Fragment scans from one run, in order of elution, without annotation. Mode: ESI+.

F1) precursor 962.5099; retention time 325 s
mass=599.1757;height=134 / mass=614.4501;height=291 / mass=630.2215;height=384 / mass=734.1813;height=264 / mass=765.4594;height=129
mass=777.5609;height=276 / mass=819.4762;height=144 / mass=862.5445;height=436 / mass=881.0187;height=999 / mass=902.4043;height=384
mass=926.6523;height=368 / mass=933.8366;height=236 / mass=944.6824;height=142 / mass=953.4109;height=553

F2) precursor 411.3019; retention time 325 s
mass=117.0022;height=999 / mass=243.2621;height=33 / mass=250.9605;height=22 / mass=265.0677;height=27 / mass=329.0695;height=52
mass=351.2392;height=57 / mass=353.2411;height=132 / mass=364.0921;height=24 / mass=370.2555;height=14 / mass=375.3337;height=24
mass=378.3883;height=18 / mass=393.3233;height=110 / mass=394.2493;height=118 / mass=402.7509;height=93

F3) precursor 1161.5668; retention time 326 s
mass=591.3384;height=872 / mass=593.1270;height=455 / mass=846.3584;height=346 / mass=1046.4186;height=321 / mass=1101.0214;height=443
mass=1101.6576;height=222 / mass=1102.6733;height=269 / mass=1103.7843;height=243 / mass=1117.2278;height=755 / mass=1118.0950;height=339
mass=1131.2433;height=394 / mass=1132.5165;height=343 / mass=1143.4027;height=999 / mass=1144.4579;height=213

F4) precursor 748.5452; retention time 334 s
mass=115.8782;height=54 / mass=117.0910;height=127 / mass=128.0184;height=53 / mass=131.0701;height=62 / mass=133.0865;height=999
mass=177.1130;height=267 / mass=179.9232;height=56 / mass=184.0739;height=392 / mass=324.0198;height=115 / mass=336.0693;height=50
mass=367.6932;height=64 / mass=512.8415;height=53 / mass=628.3469;height=66 / mass=733.2389;height=52

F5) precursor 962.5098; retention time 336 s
mass=607.5369;height=577 / mass=614.2471;height=804 / mass=759.8546;height=374 / mass=846.4453;height=894 / mass=875.3803;height=519
mass=877.3630;height=880 / mass=880.2292;height=432 / mass=899.4482;height=436 / mass=902.4050;height=527 / mass=904.6126;height=393
mass=918.1962;height=502 / mass=932.3867;height=743 / mass=944.6541;height=999 / mass=953.1254;height=479

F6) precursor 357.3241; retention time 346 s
mass=95.0278;height=77 / mass=115.0271;height=37 / mass=132.9846;height=98 / mass=135.1211;height=52 / mass=149.1583;height=61
mass=209.1591;height=40 / mass=247.2130;height=215 / mass=257.2522;height=84 / mass=265.2358;height=999 / mass=269.1163;height=91
mass=283.2647;height=701 / mass=299.2697;height=539 / mass=338.3717;height=70 / mass=339.2837;height=766

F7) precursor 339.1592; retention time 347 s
mass=97.1016;height=6 / mass=98.1365;height=5 / mass=109.1013;height=6 / mass=133.8636;height=6 / mass=135.1182;height=7
mass=142.9393;height=452 / mass=160.9494;height=5 / mass=202.0616;height=8 / mass=225.7494;height=7 / mass=273.8852;height=6
mass=300.3535;height=7 / mass=322.2978;height=6 / mass=339.1592;height=999

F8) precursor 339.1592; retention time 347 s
mass=81.0783;height=108 / mass=97.0919;height=109 / mass=107.0476;height=72 / mass=121.0450;height=100 / mass=135.1022;height=67
mass=142.9419;height=999 / mass=191.2385;height=74 / mass=195.1562;height=268 / mass=221.1705;height=93 / mass=265.2449;height=661
mass=296.8164;height=90 / mass=307.1249;height=104 / mass=321.3260;height=582 / mass=322.3922;height=171

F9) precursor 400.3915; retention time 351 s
mass=102.1222;height=999 / mass=199.2236;height=79 / mass=256.2278;height=37 / mass=299.3332;height=252 / mass=300.3187;height=137
mass=313.3242;height=62 / mass=338.4203;height=64 / mass=339.3688;height=60 / mass=347.3656;height=44 / mass=359.3044;height=48
mass=364.2831;height=66 / mass=365.2339;height=41 / mass=381.8610;height=38 / mass=383.3242;height=97

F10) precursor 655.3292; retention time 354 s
mass=271.2744;height=15 / mass=339.1680;height=999 / mass=340.1513;height=102 / mass=459.0847;height=118 / mass=460.2487;height=15

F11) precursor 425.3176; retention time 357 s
mass=117.1506;height=999 / mass=215.1431;height=14 / mass=251.3092;height=21 / mass=277.3264;height=18 / mass=338.2721;height=13
mass=351.2997;height=16 / mass=365.2787;height=127 / mass=367.3383;height=61 / mass=383.3863;height=35 / mass=387.4114;height=13
mass=389.4181;height=28 / mass=393.4303;height=15 / mass=407.2948;height=100 / mass=408.2833;height=48

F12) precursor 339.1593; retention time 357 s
mass=95.1260;height=156 / mass=121.1370;height=282 / mass=135.1716;height=176 / mass=142.8612;height=338 / mass=221.2084;height=128
mass=223.0978;height=137 / mass=240.2420;height=129 / mass=247.2854;height=291 / mass=255.1882;height=170 / mass=265.3060;height=999
mass=267.1659;height=152 / mass=293.2046;height=153 / mass=303.3241;height=395 / mass=322.3514;height=273

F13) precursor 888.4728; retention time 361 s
mass=419.1915;height=127 / mass=493.3232;height=999 / mass=569.3822;height=91 / mass=618.1999;height=84 / mass=703.4618;height=277
mass=737.3533;height=407 / mass=777.4851;height=830 / mass=803.5009;height=278 / mass=807.0589;height=127 / mass=835.4165;height=121
mass=859.3373;height=105 / mass=863.5865;height=140 / mass=870.5111;height=139 / mass=888.4813;height=149

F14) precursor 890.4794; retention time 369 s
mass=420.2993;height=242 / mass=494.2667;height=862 / mass=495.1614;height=307 / mass=577.2809;height=383 / mass=646.3703;height=211
mass=695.2726;height=305 / mass=705.4016;height=825 / mass=779.5435;height=999 / mass=805.3440;height=354 / mass=809.0055;height=258
mass=832.9275;height=338 / mass=846.5862;height=254 / mass=848.8140;height=210 / mass=873.6822;height=395

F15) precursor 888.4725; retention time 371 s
mass=419.5027;height=221 / mass=465.3649;height=237 / mass=493.2910;height=999 / mass=703.4081;height=787 / mass=737.4070;height=373
mass=777.3412;height=987 / mass=789.1109;height=185 / mass=801.5709;height=269 / mass=806.2382;height=450 / mass=830.5235;height=395
mass=844.4427;height=174 / mass=856.2036;height=219 / mass=865.6725;height=208 / mass=871.3157;height=449

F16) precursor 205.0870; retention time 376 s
mass=86.9879;height=53 / mass=109.0153;height=139 / mass=118.1715;height=170 / mass=127.1423;height=112 / mass=145.2043;height=999
mass=149.2265;height=30 / mass=163.2273;height=81 / mass=195.6857;height=88

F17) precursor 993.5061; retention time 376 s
mass=669.2831;height=61 / mass=709.3226;height=95 / mass=749.3969;height=33 / mass=783.2609;height=21 / mass=890.4650;height=19
mass=895.4227;height=54 / mass=933.4015;height=179 / mass=935.4086;height=20 / mass=950.4887;height=831 / mass=951.5297;height=215
mass=964.4767;height=18 / mass=975.4202;height=20 / mass=976.4758;height=999 / mass=977.4441;height=102

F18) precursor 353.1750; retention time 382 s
mass=142.9041;height=999 / mass=165.0856;height=42 / mass=169.1328;height=67 / mass=223.1637;height=46 / mass=227.1635;height=46
mass=261.3168;height=43 / mass=279.2187;height=140 / mass=281.3277;height=134 / mass=292.2703;height=36 / mass=309.2125;height=38
mass=317.3813;height=37 / mass=334.3590;height=38 / mass=335.3408;height=231 / mass=336.2272;height=152

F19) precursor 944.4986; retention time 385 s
mass=291.3412;height=50 / mass=325.2750;height=45 / mass=493.2997;height=163 / mass=556.4243;height=42 / mass=614.4583;height=52
mass=759.3452;height=62 / mass=777.4985;height=90 / mass=815.3779;height=77 / mass=849.7678;height=50 / mass=869.8475;height=54
mass=909.4805;height=130 / mass=916.5503;height=75 / mass=924.5081;height=41 / mass=927.3887;height=999

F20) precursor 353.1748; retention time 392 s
mass=142.8736;height=999 / mass=153.0661;height=19 / mass=183.2298;height=17 / mass=220.1880;height=23 / mass=247.2554;height=20
mass=279.2593;height=52 / mass=281.3348;height=58 / mass=282.2637;height=36 / mass=291.3377;height=126 / mass=292.2184;height=39
mass=311.2801;height=30 / mass=334.3575;height=22 / mass=335.3207;height=161 / mass=336.3458;height=316

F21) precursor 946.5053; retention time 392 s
mass=326.3557;height=64 / mass=328.1914;height=58 / mass=494.2198;height=78 / mass=551.2167;height=77 / mass=638.5527;height=89
mass=779.3541;height=145 / mass=790.2911;height=56 / mass=812.6237;height=80 / mass=865.0211;height=68 / mass=901.3529;height=52
mass=911.3414;height=285 / mass=928.6604;height=103 / mass=929.5524;height=999 / mass=946.5027;height=618

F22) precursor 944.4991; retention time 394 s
mass=209.2314;height=64 / mass=460.4948;height=41 / mass=568.3616;height=44 / mass=614.3760;height=55 / mass=643.5472;height=110
mass=759.5656;height=171 / mass=776.3790;height=59 / mass=777.4515;height=81 / mass=859.4686;height=99 / mass=884.8561;height=48
mass=907.9492;height=48 / mass=909.4664;height=126 / mass=926.5146;height=307 / mass=927.5541;height=999

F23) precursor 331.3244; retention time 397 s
mass=268.2650;height=121 / mass=269.2684;height=293 / mass=270.2173;height=12 / mass=270.2714;height=999 / mass=270.3139;height=11
mass=331.3284;height=123

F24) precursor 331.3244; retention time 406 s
mass=268.2650;height=143 / mass=269.2684;height=266 / mass=270.2714;height=999

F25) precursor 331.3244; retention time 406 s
mass=268.2610;height=200 / mass=269.2822;height=999 / mass=270.2648;height=643

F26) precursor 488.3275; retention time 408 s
mass=255.1204;height=43 / mass=309.2807;height=57 / mass=373.1716;height=46 / mass=385.2557;height=62 / mass=395.7096;height=49
mass=406.8034;height=49 / mass=408.7791;height=173 / mass=409.3793;height=83 / mass=429.1007;height=62 / mass=435.3009;height=76
mass=453.3445;height=137 / mass=470.2552;height=190 / mass=471.3903;height=999 / mass=479.7875;height=57

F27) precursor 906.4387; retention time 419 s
mass=227.1583;height=127 / mass=428.2380;height=140 / mass=511.3198;height=682 / mass=532.3386;height=170 / mass=618.8129;height=190
mass=703.4609;height=467 / mass=795.5048;height=999 / mass=824.3460;height=664 / mass=846.0824;height=125 / mass=848.3934;height=477
mass=876.0911;height=161 / mass=888.4427;height=296 / mass=889.6182;height=414 / mass=891.4351;height=124

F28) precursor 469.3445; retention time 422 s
mass=117.1231;height=334 / mass=184.0304;height=77 / mass=315.2756;height=135 / mass=329.2477;height=77 / mass=339.3482;height=359
mass=409.2615;height=200 / mass=411.3249;height=986 / mass=425.0431;height=177 / mass=425.7678;height=196 / mass=434.4241;height=91
mass=437.5150;height=131 / mass=441.7679;height=97 / mass=451.5165;height=586 / mass=452.4321;height=999

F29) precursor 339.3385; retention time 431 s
mass=84.0746;height=999 / mass=107.9765;height=29 / mass=114.0563;height=263 / mass=123.0164;height=25 / mass=240.2834;height=44
mass=257.1954;height=20 / mass=279.2052;height=37 / mass=281.2344;height=31 / mass=290.3120;height=21 / mass=297.3109;height=22
mass=303.2383;height=42 / mass=304.3409;height=46 / mass=321.3115;height=375 / mass=322.3492;height=81

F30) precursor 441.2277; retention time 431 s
mass=133.0664;height=43 / mass=165.1143;height=38 / mass=209.0548;height=32 / mass=221.1756;height=15 / mass=227.1571;height=21
mass=291.3422;height=33 / mass=300.3127;height=24 / mass=315.1999;height=999 / mass=326.9372;height=37 / mass=335.1597;height=28
mass=422.7453;height=46 / mass=424.4622;height=55 / mass=432.2061;height=920 / mass=432.9245;height=208

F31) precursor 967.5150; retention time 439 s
mass=817.3962;height=11 / mass=875.6238;height=14 / mass=910.5154;height=10 / mass=931.4741;height=999 / mass=932.4766;height=291
mass=949.5706;height=11

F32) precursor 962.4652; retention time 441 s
mass=227.1177;height=228 / mass=325.1585;height=91 / mass=327.1601;height=98 / mass=475.1847;height=108 / mass=511.2795;height=132
mass=569.3345;height=114 / mass=609.3063;height=123 / mass=641.2625;height=63 / mass=661.3138;height=59 / mass=741.3610;height=185
mass=759.2752;height=309 / mass=795.3232;height=594 / mass=927.4559;height=311 / mass=945.3508;height=999

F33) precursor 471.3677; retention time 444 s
mass=249.1514;height=143 / mass=325.1926;height=148 / mass=371.3962;height=183 / mass=374.3752;height=153 / mass=389.3979;height=174
mass=393.2117;height=145 / mass=411.1311;height=168 / mass=413.3530;height=555 / mass=429.3958;height=190 / mass=453.3736;height=897
mass=454.4671;height=217 / mass=462.2507;height=821 / mass=462.9397;height=187 / mass=471.3619;height=999

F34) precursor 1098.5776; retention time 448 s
mass=327.0906;height=33 / mass=419.1642;height=59 / mass=569.3241;height=129 / mass=609.3522;height=49 / mass=702.4396;height=34
mass=703.3743;height=999 / mass=704.1233;height=43 / mass=853.5789;height=101 / mass=873.3102;height=34 / mass=943.7891;height=30
mass=946.3613;height=34 / mass=987.5497;height=871 / mass=995.4347;height=32 / mass=1038.4697;height=98

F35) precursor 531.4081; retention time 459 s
mass=104.1074;height=29 / mass=105.1114;height=13 / mass=184.0441;height=12 / mass=184.0542;height=15 / mass=184.0744;height=999
mass=185.0781;height=357 / mass=186.0789;height=267 / mass=513.3977;height=16 / mass=531.4099;height=19

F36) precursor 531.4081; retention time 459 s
mass=124.9608;height=18 / mass=184.0584;height=999 / mass=185.0543;height=346 / mass=186.0634;height=120 / mass=472.4182;height=18
mass=512.4484;height=613 / mass=513.4300;height=495 / mass=514.3344;height=10

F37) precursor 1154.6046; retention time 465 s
mass=327.2322;height=124 / mass=419.2651;height=147 / mass=703.4507;height=246 / mass=741.3476;height=287 / mass=759.3584;height=285
mass=833.5032;height=132 / mass=853.3631;height=229 / mass=987.6363;height=265 / mass=1003.5504;height=194 / mass=1025.5433;height=441
mass=1043.1652;height=296 / mass=1043.7955;height=355 / mass=1119.5616;height=539 / mass=1137.5208;height=999

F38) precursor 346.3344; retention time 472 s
mass=81.0863;height=111 / mass=93.1147;height=83 / mass=112.1367;height=83 / mass=121.0761;height=194 / mass=135.0861;height=306
mass=149.0910;height=185 / mass=157.1366;height=185 / mass=158.1501;height=95 / mass=254.2604;height=609 / mass=271.3049;height=132
mass=272.3002;height=999 / mass=286.1628;height=134 / mass=298.3168;height=204 / mass=328.3173;height=152

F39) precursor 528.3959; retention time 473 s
mass=93.8761;height=19 / mass=94.9732;height=19 / mass=100.0121;height=30 / mass=104.1075;height=429 / mass=133.8927;height=18
mass=146.1405;height=21 / mass=175.9700;height=22 / mass=184.0743;height=999 / mass=243.1583;height=20 / mass=270.9818;height=20
mass=312.1166;height=22 / mass=324.0173;height=23 / mass=511.3932;height=250 / mass=522.1129;height=21

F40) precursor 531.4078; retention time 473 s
mass=104.1075;height=437 / mass=105.1108;height=118 / mass=167.9808;height=23 / mass=184.0744;height=999 / mass=185.0779;height=288
mass=185.9911;height=14 / mass=186.0787;height=98 / mass=258.1112;height=15 / mass=347.3399;height=17 / mass=470.2672;height=19
mass=488.2770;height=17 / mass=512.3944;height=77 / mass=513.3984;height=35 / mass=531.4081;height=84

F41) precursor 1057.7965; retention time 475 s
mass=104.1075;height=502 / mass=125.0004;height=11 / mass=184.0743;height=709 / mass=184.0984;height=12 / mass=258.1115;height=25
mass=346.3352;height=17 / mass=511.3915;height=141 / mass=528.3965;height=16 / mass=529.4020;height=999 / mass=529.5204;height=12
mass=530.4054;height=20 / mass=543.4182;height=15

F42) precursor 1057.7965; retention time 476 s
mass=511.4191;height=120 / mass=528.5807;height=47 / mass=529.6604;height=999 / mass=530.3774;height=12 / mass=543.4028;height=51
mass=631.6663;height=14 / mass=632.4761;height=167

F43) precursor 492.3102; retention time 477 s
mass=146.9826;height=220 / mass=176.9935;height=6 / mass=346.3350;height=124 / mass=368.3159;height=8 / mass=448.2838;height=30
mass=492.3103;height=999

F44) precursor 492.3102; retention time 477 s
mass=146.9067;height=999 / mass=307.3492;height=43 / mass=345.3114;height=53 / mass=346.4180;height=947 / mass=367.4475;height=24
mass=368.3042;height=400 / mass=369.4091;height=21 / mass=431.2828;height=40 / mass=448.2461;height=448 / mass=448.9811;height=15
mass=473.3945;height=29 / mass=474.4854;height=73 / mass=475.3671;height=31 / mass=483.1073;height=17

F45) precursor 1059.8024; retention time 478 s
mass=104.1075;height=783 / mass=105.1108;height=132 / mass=125.0006;height=18 / mass=184.0743;height=999 / mass=185.0779;height=175
mass=186.0788;height=72 / mass=258.1107;height=26 / mass=492.3086;height=50 / mass=511.3927;height=58 / mass=512.3951;height=92
mass=513.3960;height=67 / mass=529.4022;height=420 / mass=530.4053;height=625 / mass=531.4079;height=403

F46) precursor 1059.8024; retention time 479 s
mass=511.4417;height=130 / mass=512.4278;height=179 / mass=513.4413;height=105 / mass=529.3922;height=701 / mass=530.4427;height=999
mass=531.4255;height=596 / mass=532.4289;height=29 / mass=543.4843;height=44 / mass=544.4211;height=73 / mass=545.4405;height=43
mass=551.3424;height=87 / mass=632.4872;height=125 / mass=633.5167;height=281 / mass=634.5281;height=199

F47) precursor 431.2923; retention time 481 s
mass=123.1616;height=197 / mass=279.1371;height=256 / mass=289.2583;height=192 / mass=318.2056;height=227 / mass=319.0618;height=243
mass=320.9464;height=465 / mass=333.1316;height=195 / mass=358.3239;height=714 / mass=361.2342;height=447 / mass=371.1140;height=203
mass=373.2162;height=413 / mass=412.0825;height=234 / mass=413.4062;height=999 / mass=414.5059;height=279

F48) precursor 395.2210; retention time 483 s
mass=183.2250;height=75 / mass=191.1499;height=72 / mass=222.2104;height=78 / mass=251.1312;height=72 / mass=306.1467;height=103
mass=307.2277;height=73 / mass=312.3498;height=80 / mass=334.3991;height=132 / mass=351.3806;height=137 / mass=353.3409;height=68
mass=359.3535;height=369 / mass=376.6868;height=116 / mass=377.3144;height=999 / mass=378.2974;height=93

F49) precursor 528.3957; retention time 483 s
mass=184.0518;height=340 / mass=441.4076;height=11 / mass=497.5542;height=23 / mass=509.5817;height=28 / mass=510.4791;height=999
mass=511.4568;height=339

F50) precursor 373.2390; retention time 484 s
mass=106.0405;height=24 / mass=122.1019;height=30 / mass=260.2868;height=16 / mass=268.3356;height=21 / mass=289.3346;height=18
mass=311.3769;height=21 / mass=312.3105;height=31 / mass=324.3542;height=235 / mass=325.3925;height=37 / mass=329.4055;height=18
mass=336.3750;height=26 / mass=354.3739;height=999 / mass=355.4300;height=341 / mass=357.1677;height=56

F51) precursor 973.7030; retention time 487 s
mass=272.3027;height=11 / mass=346.3062;height=152 / mass=468.0670;height=10 / mass=469.2879;height=206 / mass=470.3439;height=11
mass=486.3862;height=35 / mass=487.3424;height=999 / mass=488.3930;height=20 / mass=912.5743;height=62

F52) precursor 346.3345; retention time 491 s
mass=81.1010;height=301 / mass=107.0992;height=122 / mass=109.1090;height=138 / mass=113.1474;height=89 / mass=121.0543;height=356
mass=135.1266;height=333 / mass=136.1508;height=93 / mass=149.0485;height=247 / mass=162.9741;height=116 / mass=173.1539;height=87
mass=254.3169;height=647 / mass=272.3385;height=999 / mass=292.3051;height=94 / mass=328.3880;height=714

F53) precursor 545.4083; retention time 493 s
mass=104.1076;height=187 / mass=151.8639;height=179 / mass=224.2614;height=197 / mass=224.9723;height=193 / mass=310.9000;height=254
mass=335.9333;height=183 / mass=336.8772;height=183 / mass=346.3360;height=999 / mass=376.2735;height=194 / mass=378.1539;height=177
mass=394.7253;height=197 / mass=483.8730;height=201 / mass=486.2685;height=487 / mass=545.4077;height=203

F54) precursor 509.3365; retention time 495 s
mass=386.4059;height=18 / mass=448.2607;height=999 / mass=453.3871;height=11 / mass=465.2843;height=23 / mass=466.2914;height=932
mass=490.5717;height=18 / mass=491.3206;height=143

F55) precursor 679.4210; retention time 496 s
mass=291.2214;height=53 / mass=301.2194;height=55 / mass=335.3280;height=41 / mass=401.3217;height=381 / mass=536.3839;height=38
mass=574.5308;height=36 / mass=618.4476;height=50 / mass=636.4614;height=45 / mass=660.2514;height=115 / mass=661.5115;height=707
mass=662.4673;height=999

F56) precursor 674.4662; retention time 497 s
mass=379.3567;height=52 / mass=527.5070;height=122 / mass=531.4615;height=39 / mass=545.1618;height=897 / mass=583.3607;height=242
mass=598.4765;height=35 / mass=599.4144;height=76 / mass=601.2320;height=999 / mass=613.5540;height=36 / mass=615.2765;height=37
mass=639.4967;height=117 / mass=655.9698;height=102 / mass=657.2595;height=504 / mass=657.8906;height=35

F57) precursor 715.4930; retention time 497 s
mass=403.2512;height=235 / mass=432.9104;height=239 / mass=489.2860;height=233 / mass=557.3189;height=427 / mass=612.4003;height=279
mass=615.4407;height=278 / mass=627.5314;height=336 / mass=632.0647;height=221 / mass=633.1666;height=436 / mass=641.3585;height=440
mass=649.7311;height=197 / mass=654.8365;height=575 / mass=697.3591;height=999 / mass=698.6495;height=572

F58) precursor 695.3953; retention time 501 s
mass=379.0851;height=384 / mass=503.3859;height=286 / mass=528.4410;height=193 / mass=530.0425;height=217 / mass=533.4922;height=212
mass=563.3562;height=261 / mass=579.4001;height=213 / mass=597.6080;height=665 / mass=613.4680;height=662 / mass=634.4620;height=420
mass=635.3018;height=417 / mass=639.5271;height=999 / mass=677.3981;height=907 / mass=678.5367;height=519

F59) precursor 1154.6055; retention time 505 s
mass=285.1475;height=111 / mass=325.1927;height=141 / mass=609.4666;height=104 / mass=741.4435;height=157 / mass=759.4824;height=165
mass=853.5579;height=188 / mass=893.5497;height=125 / mass=985.4456;height=283 / mass=1002.8666;height=160 / mass=1003.5817;height=349
mass=1025.6407;height=73 / mass=1136.3768;height=211 / mass=1137.1174;height=243 / mass=1137.7214;height=999

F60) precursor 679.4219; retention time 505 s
mass=219.1207;height=38 / mass=247.1412;height=21 / mass=292.1628;height=36 / mass=335.3494;height=25 / mass=336.3907;height=46
mass=367.3671;height=34 / mass=401.2368;height=26 / mass=597.2497;height=53 / mass=618.5937;height=50 / mass=619.5881;height=30
mass=620.9036;height=31 / mass=646.6296;height=22 / mass=661.2452;height=139 / mass=662.4653;height=999

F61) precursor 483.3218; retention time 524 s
mass=104.1195;height=142 / mass=227.1730;height=348 / mass=283.2761;height=104 / mass=284.2967;height=82 / mass=309.3318;height=149
mass=347.4286;height=106 / mass=401.2087;height=122 / mass=422.2365;height=177 / mass=423.1702;height=177 / mass=425.1526;height=335
mass=426.3547;height=83 / mass=439.3380;height=121 / mass=465.3968;height=782 / mass=466.4474;height=999

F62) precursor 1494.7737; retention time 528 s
mass=551.4162;height=555 / mass=982.5587;height=342 / mass=1234.6350;height=724 / mass=1267.2552;height=449 / mass=1441.4526;height=458
mass=1442.7135;height=77 / mass=1459.9097;height=999 / mass=1477.9849;height=415

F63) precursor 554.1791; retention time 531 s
mass=164.0936;height=65 / mass=270.3249;height=73 / mass=272.0190;height=66 / mass=284.2189;height=134 / mass=321.2780;height=70
mass=327.2223;height=58 / mass=465.4948;height=73 / mass=476.2582;height=84 / mass=490.3783;height=88 / mass=496.3401;height=103
mass=508.4608;height=61 / mass=511.3455;height=94 / mass=536.5151;height=265 / mass=537.4763;height=999

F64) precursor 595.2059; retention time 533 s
mass=283.3376;height=312 / mass=309.3680;height=347 / mass=407.3637;height=462 / mass=410.1872;height=384 / mass=413.3434;height=409
mass=457.4451;height=887 / mass=510.3466;height=322 / mass=511.2308;height=313 / mass=513.2680;height=668 / mass=517.5654;height=331
mass=535.3845;height=313 / mass=537.4752;height=491 / mass=577.2533;height=999 / mass=578.6871;height=421

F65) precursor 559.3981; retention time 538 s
mass=237.2715;height=271 / mass=257.1195;height=302 / mass=277.1708;height=217 / mass=312.3472;height=260 / mass=327.3779;height=348
mass=421.3442;height=999 / mass=474.5159;height=539 / mass=477.2629;height=801 / mass=496.4671;height=346 / mass=499.1446;height=332
mass=501.1917;height=850 / mass=541.5207;height=579 / mass=542.4504;height=393 / mass=545.2161;height=238

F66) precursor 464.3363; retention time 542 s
mass=170.1409;height=43 / mass=171.1897;height=102 / mass=292.3253;height=45 / mass=297.1889;height=31 / mass=310.3391;height=279
mass=376.1049;height=34 / mass=377.2718;height=792 / mass=401.8530;height=49 / mass=404.2516;height=37 / mass=406.2412;height=37
mass=418.2516;height=41 / mass=428.3389;height=57 / mass=446.2810;height=999 / mass=447.2729;height=297

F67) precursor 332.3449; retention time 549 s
mass=88.0950;height=494 / mass=106.1136;height=767 / mass=119.1597;height=320 / mass=171.0595;height=135 / mass=172.0780;height=188
mass=177.0224;height=157 / mass=240.2108;height=999 / mass=254.9059;height=91 / mass=267.9456;height=171 / mass=290.9690;height=452
mass=296.1031;height=267 / mass=300.2742;height=151 / mass=312.3277;height=195 / mass=315.2218;height=218

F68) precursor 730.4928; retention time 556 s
mass=343.3200;height=54 / mass=379.2257;height=92 / mass=489.1926;height=80 / mass=527.3867;height=81 / mass=543.9761;height=55
mass=545.0565;height=334 / mass=583.2958;height=372 / mass=599.3462;height=49 / mass=600.1528;height=114 / mass=601.2407;height=999
mass=639.4786;height=77 / mass=657.1104;height=91 / mass=695.5104;height=48 / mass=713.4028;height=949

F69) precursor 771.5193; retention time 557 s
mass=489.3890;height=375 / mass=529.0668;height=642 / mass=530.1812;height=340 / mass=585.4698;height=279 / mass=670.2053;height=397
mass=688.9848;height=458 / mass=690.0148;height=399 / mass=697.4933;height=544 / mass=710.7546;height=330 / mass=711.3769;height=999
mass=712.5808;height=950 / mass=713.7220;height=469 / mass=753.5544;height=711 / mass=754.6582;height=296

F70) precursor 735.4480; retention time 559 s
mass=301.1840;height=18 / mass=302.1603;height=14 / mass=383.3668;height=9 / mass=427.2941;height=10 / mass=435.1682;height=12
mass=457.2102;height=119 / mass=458.0668;height=21 / mass=541.4497;height=10 / mass=653.2632;height=21 / mass=661.4811;height=67
mass=662.5335;height=15 / mass=675.2828;height=19 / mass=717.4268;height=21 / mass=735.4417;height=999

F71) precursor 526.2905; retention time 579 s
mass=133.0870;height=35 / mass=142.0003;height=19 / mass=167.9807;height=246 / mass=174.8440;height=22 / mass=185.9909;height=28
mass=227.7579;height=23 / mass=283.2658;height=30 / mass=377.4327;height=21 / mass=446.4697;height=19 / mass=465.2375;height=999
mass=465.2977;height=21 / mass=470.4028;height=21 / mass=483.2406;height=71 / mass=526.2907;height=979

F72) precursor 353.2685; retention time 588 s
mass=112.0312;height=6 / mass=112.8583;height=6 / mass=128.9542;height=7 / mass=154.8347;height=6 / mass=171.1052;height=7
mass=215.2505;height=7 / mass=302.1584;height=7 / mass=337.9489;height=7 / mass=353.2679;height=999

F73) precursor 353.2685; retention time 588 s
mass=123.0366;height=218 / mass=204.9578;height=169 / mass=227.2408;height=160 / mass=261.2477;height=177 / mass=279.2689;height=410
mass=281.2595;height=671 / mass=292.3533;height=161 / mass=293.3261;height=491 / mass=310.3462;height=302 / mass=311.1832;height=267
mass=324.2255;height=138 / mass=325.7018;height=145 / mass=335.3431;height=999 / mass=336.3755;height=203

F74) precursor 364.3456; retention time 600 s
mass=103.0621;height=16 / mass=121.1512;height=20 / mass=149.0906;height=11 / mass=254.3157;height=216 / mass=271.3030;height=214
mass=272.2981;height=999 / mass=288.7246;height=12 / mass=290.3050;height=686 / mass=344.3763;height=26 / mass=345.3569;height=186
mass=346.3559;height=562

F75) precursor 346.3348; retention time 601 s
mass=81.0309;height=41 / mass=83.0514;height=34 / mass=97.1232;height=54 / mass=111.1153;height=48 / mass=121.1310;height=78
mass=122.0833;height=39 / mass=135.0208;height=106 / mass=136.1355;height=39 / mass=150.0984;height=36 / mass=163.1636;height=31
mass=254.3094;height=327 / mass=271.3037;height=247 / mass=272.2866;height=999 / mass=328.3700;height=125

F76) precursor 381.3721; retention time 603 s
mass=115.0465;height=700 / mass=132.9039;height=757 / mass=259.0236;height=872 / mass=262.1708;height=794 / mass=294.2940;height=841
mass=300.0398;height=842 / mass=303.9807;height=882 / mass=324.1695;height=771 / mass=334.2281;height=796 / mass=356.9698;height=999
mass=363.3754;height=898

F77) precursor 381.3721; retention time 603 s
mass=171.2034;height=16 / mass=209.1249;height=16 / mass=247.2287;height=20 / mass=289.2922;height=35 / mass=293.1126;height=14
mass=307.2939;height=29 / mass=309.3472;height=16 / mass=321.2804;height=59 / mass=323.0418;height=57 / mass=335.3755;height=16
mass=345.3691;height=100 / mass=346.4115;height=270 / mass=363.3918;height=262 / mass=364.3540;height=999

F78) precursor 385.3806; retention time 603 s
mass=324.3280;height=999 / mass=385.3803;height=238

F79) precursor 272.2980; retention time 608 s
mass=97.1031;height=24 / mass=100.1005;height=43 / mass=111.1425;height=49 / mass=123.1606;height=47 / mass=125.1229;height=28
mass=135.1511;height=137 / mass=136.1337;height=43 / mass=142.1242;height=20 / mass=149.1820;height=121 / mass=158.2080;height=60
mass=164.1749;height=22 / mass=166.2035;height=25 / mass=254.2605;height=999 / mass=255.1053;height=32

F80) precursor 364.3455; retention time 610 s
mass=103.1229;height=21 / mass=121.0815;height=14 / mass=150.0655;height=16 / mass=248.1723;height=20 / mass=253.2736;height=77
mass=254.2673;height=205 / mass=271.2832;height=243 / mass=272.2723;height=999 / mass=290.2694;height=657 / mass=344.2839;height=21
mass=345.3857;height=165 / mass=346.3244;height=600 / mass=347.2948;height=22 / mass=355.7894;height=13

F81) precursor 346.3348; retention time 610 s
mass=109.1381;height=44 / mass=111.1189;height=61 / mass=121.0820;height=86 / mass=122.1313;height=117 / mass=124.0910;height=41
mass=135.1528;height=153 / mass=136.1439;height=58 / mass=158.1873;height=94 / mass=165.1617;height=63 / mass=197.2219;height=61
mass=272.3127;height=999 / mass=287.0222;height=64 / mass=289.3633;height=52 / mass=328.3386;height=368

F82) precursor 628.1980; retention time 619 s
mass=220.7920;height=371 / mass=223.0491;height=399 / mass=341.3543;height=312 / mass=355.2292;height=467 / mass=369.2705;height=355
mass=371.0996;height=685 / mass=445.2338;height=312 / mass=510.1497;height=376 / mass=568.5038;height=649 / mass=584.5848;height=352
mass=593.1943;height=479 / mass=609.4786;height=365 / mass=610.5587;height=999 / mass=611.4868;height=744

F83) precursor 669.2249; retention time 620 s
mass=158.1942;height=258 / mass=294.2013;height=243 / mass=443.4483;height=941 / mass=536.5212;height=264 / mass=549.5655;height=396
mass=571.5529;height=321 / mass=584.9718;height=288 / mass=587.1738;height=612 / mass=609.4579;height=676 / mass=610.2087;height=292
mass=625.1495;height=359 / mass=650.8417;height=792 / mass=652.1854;height=999 / mass=659.6607;height=467

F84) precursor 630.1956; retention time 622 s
mass=264.2458;height=99 / mass=307.0686;height=74 / mass=371.0672;height=118 / mass=373.1437;height=124 / mass=431.2795;height=131
mass=510.4685;height=352 / mass=533.6854;height=75 / mass=545.2251;height=88 / mass=562.0396;height=76 / mass=570.5796;height=115
mass=586.0818;height=132 / mass=595.2550;height=233 / mass=612.6705;height=999 / mass=613.6348;height=183

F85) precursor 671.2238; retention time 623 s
mass=487.4561;height=271 / mass=493.3199;height=272 / mass=536.6249;height=339 / mass=566.4076;height=337 / mass=573.4924;height=999
mass=588.5172;height=253 / mass=589.1497;height=256 / mass=611.4258;height=654 / mass=625.4574;height=323 / mass=627.1882;height=434
mass=640.4775;height=335 / mass=652.6641;height=505 / mass=653.5608;height=615 / mass=654.6058;height=319

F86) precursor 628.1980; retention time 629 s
mass=223.1367;height=301 / mass=262.3033;height=191 / mass=354.9934;height=497 / mass=371.0195;height=684 / mass=415.3828;height=217
mass=445.1766;height=404 / mass=482.9437;height=183 / mass=495.3731;height=189 / mass=510.2602;height=345 / mass=546.2089;height=241
mass=570.3569;height=179 / mass=609.5236;height=242 / mass=610.5641;height=440 / mass=611.3641;height=999

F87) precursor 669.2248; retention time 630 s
mass=183.0122;height=208 / mass=313.0483;height=628 / mass=345.1989;height=197 / mass=395.4377;height=272 / mass=495.5118;height=240
mass=513.3883;height=262 / mass=571.5723;height=827 / mass=586.9809;height=999 / mass=609.1852;height=734 / mass=610.1257;height=428
mass=611.4790;height=798 / mass=624.9106;height=222 / mass=650.4807;height=515 / mass=651.4102;height=570

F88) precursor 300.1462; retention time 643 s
mass=111.9079;height=9 / mass=141.0982;height=7 / mass=169.0892;height=8 / mass=174.8192;height=9 / mass=182.8179;height=9
mass=210.8901;height=9 / mass=213.0474;height=8 / mass=224.9964;height=9 / mass=234.2418;height=14 / mass=268.2652;height=58
mass=269.2699;height=23 / mass=282.2467;height=16 / mass=282.2817;height=17 / mass=300.1463;height=999

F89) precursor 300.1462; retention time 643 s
mass=88.0864;height=34 / mass=99.0898;height=46 / mass=123.1046;height=117 / mass=163.0537;height=27 / mass=240.0374;height=34
mass=240.9912;height=36 / mass=246.2116;height=33 / mass=255.2522;height=25 / mass=258.1465;height=125 / mass=265.2213;height=34
mass=268.3199;height=999 / mass=271.2572;height=74 / mass=282.3169;height=749 / mass=283.2355;height=607

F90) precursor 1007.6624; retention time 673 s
mass=701.5135;height=429 / mass=723.6931;height=152 / mass=819.7787;height=147 / mass=907.8173;height=420 / mass=909.1436;height=213
mass=925.5916;height=419 / mass=939.5820;height=147 / mass=947.6520;height=160 / mass=948.7767;height=180 / mass=949.7753;height=999
mass=984.3928;height=229 / mass=986.1407;height=159 / mass=989.5076;height=188 / mass=990.7228;height=358

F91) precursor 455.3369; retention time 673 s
mass=315.2761;height=332 / mass=325.7553;height=201 / mass=329.2956;height=358 / mass=370.3320;height=260 / mass=373.1201;height=190
mass=381.2252;height=166 / mass=383.1725;height=161 / mass=387.2973;height=297 / mass=395.3809;height=237 / mass=397.3326;height=999
mass=409.3494;height=200 / mass=413.4023;height=250 / mass=436.8395;height=180 / mass=437.4672;height=502

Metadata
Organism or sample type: Homo sapiens
Instrument: LTQ Orbitrap Velos
Strain: HEK293T
Treatment: viral protein NSP11 plasmid
Material: cells
Time: 48 h
Study: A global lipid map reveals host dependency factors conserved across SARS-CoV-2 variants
